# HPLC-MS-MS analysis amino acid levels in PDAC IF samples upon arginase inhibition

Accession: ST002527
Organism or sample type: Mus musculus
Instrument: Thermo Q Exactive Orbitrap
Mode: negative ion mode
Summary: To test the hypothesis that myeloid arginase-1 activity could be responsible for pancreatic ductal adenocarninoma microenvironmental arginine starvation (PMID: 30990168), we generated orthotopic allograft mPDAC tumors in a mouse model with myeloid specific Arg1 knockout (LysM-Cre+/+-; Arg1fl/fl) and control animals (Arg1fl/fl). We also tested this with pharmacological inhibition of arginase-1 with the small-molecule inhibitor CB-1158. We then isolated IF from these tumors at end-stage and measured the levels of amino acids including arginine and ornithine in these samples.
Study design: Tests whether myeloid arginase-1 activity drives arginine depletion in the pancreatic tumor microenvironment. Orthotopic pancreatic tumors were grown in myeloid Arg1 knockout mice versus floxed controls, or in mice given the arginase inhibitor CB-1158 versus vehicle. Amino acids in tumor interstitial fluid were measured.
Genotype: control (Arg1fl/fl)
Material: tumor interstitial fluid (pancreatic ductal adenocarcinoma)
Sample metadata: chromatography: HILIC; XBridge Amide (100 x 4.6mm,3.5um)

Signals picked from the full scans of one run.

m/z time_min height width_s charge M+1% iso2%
142.9986 9.01 1.2e5 13 - - -
148.0615 9.01 1.2e5 13 - - -
379.0826 9.01 1.1e5 4 - - -
95.0250 9.01 1.1e5 14 - - -
487.1780 9.01 9.2e4 6 - - -
274.1771 9.01 8.7e4 10 - - -
288.0604 9.01 8.3e4 9 - - -
138.1037 9.01 8.0e4 10 - - -
157.0617 9.01 7.2e4 27 - - -
218.9945 9.01 6.7e4 11 - - -
218.1397 9.01 6.5e4 10 - - -
61.0201 9.01 5.8e4 9 - - -
444.0331 9.01 5.3e4 16 - - -
280.2363 9.01 5.3e4 24 - - -
201.0254 9.01 4.8e4 9 - - -
196.9942 9.01 4.0e4 13 - - -
105.0386 9.03 5.6e5 7 - - -
446.1518 9.03 3.6e5 7 - - -
162.0765 9.03 3.4e5 7 - - -
168.0780 9.03 2.4e5 9 - - -
261.1081 9.03 1.8e5 11 - - -
450.1589 9.03 1.7e5 4 - - -
137.0358 9.03 1.7e5 10 - - -
253.0376 9.03 1.4e5 9 - - -
397.1739 9.03 1.4e5 9 - - -
278.0517 9.03 1.4e5 6 - - -
106.0395 9.03 1.3e5 9 - - -
104.0390 9.03 1.3e5 6 - - -
104.0318 9.03 9.8e4 7 - - -
118.0803 9.03 7.6e4 6 - - -
341.0160 9.03 7.4e4 14 - - -
496.1784 9.03 6.8e4 7 - - -
410.0032 9.03 6.7e4 7 - - -
213.0491 9.03 5.7e4 10 - - -
110.0466 9.03 5.4e4 9 - - -
166.9839 9.03 4.7e4 11 - - -
247.0337 9.06 3.0e5 6 - - -
251.0408 9.06 2.4e5 6 - - -
322.1039 9.06 2.3e5 7 - - -
326.1111 9.06 1.3e5 7 - - -
